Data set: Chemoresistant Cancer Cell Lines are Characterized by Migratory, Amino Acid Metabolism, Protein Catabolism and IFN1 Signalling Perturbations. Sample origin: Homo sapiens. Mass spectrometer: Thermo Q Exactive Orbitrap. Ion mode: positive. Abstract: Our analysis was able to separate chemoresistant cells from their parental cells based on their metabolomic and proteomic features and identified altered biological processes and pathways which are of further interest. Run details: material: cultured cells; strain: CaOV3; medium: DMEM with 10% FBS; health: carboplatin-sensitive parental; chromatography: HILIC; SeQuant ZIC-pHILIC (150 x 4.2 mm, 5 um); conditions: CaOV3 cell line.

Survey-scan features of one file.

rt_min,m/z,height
3.76,103.260,1.3e6
3.76,375.311,1.1e6
3.76,87.287,9.6e5
3.78,412.342,4.3e6
3.78,520.340,2.9e6
3.78,480.345,2.6e6
3.78,775.604,1.9e6
3.78,427.392,1.5e6
3.78,438.358,1.3e6
3.79,151.097,5.1e6
3.79,426.298,2.7e6
3.79,420.332,1.7e6
3.79,546.356,1.7e6
3.79,146.986,1.4e6
3.79,145.122,1.4e6
3.79,354.336,1.2e6
3.81,186.113,4.1e6
3.81,768.592,4.0e6
3.81,288.290,2.8e6
3.81,106.588,1.7e6
3.81,502.292,1.5e6
3.81,415.362,1.5e6
3.81,100.085,1.1e6
3.83,562.449,3.8e6
3.83,403.305,2.7e6
3.83,840.643,2.7e6
3.83,561.453,1.6e6
3.83,200.165,1.6e6
3.83,384.311,1.4e6
3.84,747.616,6.8e6
3.84,323.851,1.9e6
3.86,149.060,3.0e6
3.86,797.624,2.8e6
3.86,766.577,2.2e6
3.86,403.350,1.6e6
3.86,743.580,1.5e6
3.86,691.186,1.5e6
3.86,307.111,1.3e6
3.86,291.116,1.2e6
3.86,373.062,1.2e6
3.87,340.761,4.2e6
3.87,774.599,4.0e6
3.87,114.037,3.5e6
3.87,686.231,3.4e6
3.87,380.163,3.3e6
3.87,434.339,3.1e6
3.87,349.314,3.1e6
3.87,121.966,1.5e6
3.87,452.280,1.3e6
3.87,146.986,1.1e6
3.87,204.106,1.0e6
3.89,91.055,4.6e6
3.89,396.311,4.5e6
3.89,192.888,2.4e6
3.89,544.340,2.4e6
3.89,325.849,2.1e6
3.89,691.539,1.8e6
3.89,281.820,1.6e6
3.89,189.069,1.5e6
3.89,725.533,1.3e6
3.90,163.133,1.5e6
3.92,211.097,3.9e6
3.92,251.185,2.7e6
3.92,687.233,1.8e6
3.93,746.559,3.3e6
3.93,748.524,1.4e6
3.95,772.620,5.7e6
3.95,497.344,5.4e6
3.95,468.308,5.0e6
3.95,290.269,1.9e6
3.95,413.346,1.5e6
3.96,216.196,1.8e6
3.96,190.144,9.8e5
3.99,523.419,1.6e6
3.99,736.573,1.5e6
3.99,327.848,1.1e6
3.99,146.987,9.4e5
4.01,530.423,3.1e6
4.02,798.631,1.9e6
4.04,709.380,1.7e6
4.04,438.298,1.1e6
4.05,358.295,1.7e6
4.05,681.522,1.6e6
4.05,714.541,1.2e6
4.05,450.323,1.0e6
4.05,387.332,9.6e5
4.07,469.312,1.3e6
4.08,773.623,2.6e6
4.08,467.348,1.3e6
4.10,833.589,1.2e6
4.10,787.527,1.2e6
4.10,729.590,1.1e6
4.10,383.218,1.1e6
4.10,711.378,9.4e5
4.10,812.686,9.4e5
4.11,244.191,4.5e6
4.11,226.180,3.0e6
4.11,87.511,2.5e6
4.11,432.281,2.1e6
4.11,410.327,1.6e6
4.11,725.531,1.4e6
4.11,747.559,1.3e6
4.11,820.618,1.2e6
4.11,589.646,1.2e6
4.11,442.389,1.0e6
4.13,696.538,4.7e6
4.13,766.533,1.4e6
4.13,736.574,1.2e6
4.14,343.296,1.1e6
4.16,388.254,2.1e6
4.16,262.238,1.8e6
4.16,801.619,1.3e6
4.16,751.546,1.1e6
4.17,680.515,5.2e6
4.17,221.194,1.2e6
4.17,168.147,9.8e5
4.19,311.122,1.9e6
4.19,558.408,9.6e5
4.23,309.108,9.8e5
4.25,265.112,1.5e6
4.26,374.749,1.0e6
4.26,773.577,9.6e5
4.28,342.264,1.6e6
4.28,472.377,9.8e5
4.29,344.228,2.9e6
4.29,748.610,1.9e6
4.31,431.338,2.1e6
4.31,87.512,2.1e6
4.31,135.102,1.7e6
4.31,632.490,9.6e5
4.32,595.641,1.7e6
4.34,167.143,6.7e6
4.34,203.164,5.8e6
4.34,413.307,5.3e6
4.34,448.344,4.4e6
4.34,593.642,2.9e6
4.34,412.312,1.8e6
4.34,447.348,1.4e6
4.35,500.713,3.7e6
4.35,149.133,2.5e6
4.35,591.643,2.2e6
4.35,353.048,1.9e6
4.35,281.821,1.2e6
4.35,327.847,9.5e5
4.37,417.775,3.8e6
4.37,259.220,3.3e6
4.37,429.338,2.2e6
4.37,283.819,2.0e6
4.37,283.176,1.5e6
4.37,372.752,1.4e6
4.37,245.186,1.2e6
4.37,752.556,1.1e6
4.38,316.249,2.3e6
4.40,506.708,3.3e6
4.40,323.851,1.9e6
4.40,230.175,1.7e6
4.40,297.102,1.2e6
4.40,541.427,1.1e6
4.41,510.137,3.7e6
4.41,233.139,3.4e6
4.43,279.134,3.8e6
4.43,271.166,3.6e6
4.43,188.128,3.1e6
4.43,281.149,3.0e6
4.43,215.128,2.6e6
4.43,231.170,2.4e6
4.43,250.165,2.2e6
4.43,200.128,1.7e6
4.43,251.150,1.6e6
4.43,218.139,1.6e6
4.43,483.344,1.5e6
4.43,466.319,1.3e6
4.43,198.149,1.3e6
4.44,545.207,7.1e6
4.44,219.159,6.6e6
4.44,277.118,6.6e6
4.44,235.118,6.4e6
4.44,219.123,4.8e6
4.44,616.427,4.7e6
4.44,201.112,4.6e6
4.44,258.079,4.2e6
4.44,183.138,4.2e6
4.44,158.118,4.1e6
4.44,201.149,3.4e6
4.44,304.157,3.3e6
4.44,186.113,3.3e6
4.44,229.155,3.2e6
4.44,288.217,3.1e6
4.44,574.449,2.9e6
4.44,208.097,2.7e6
4.44,452.185,2.4e6
4.44,165.128,2.4e6
4.44,238.084,2.4e6
4.44,514.250,2.2e6
4.44,202.107,1.8e6
4.44,120.081,1.7e6
4.44,116.071,1.4e6
4.44,222.113,1.4e6
4.46,91.055,2.6e6
4.46,911.244,1.8e6
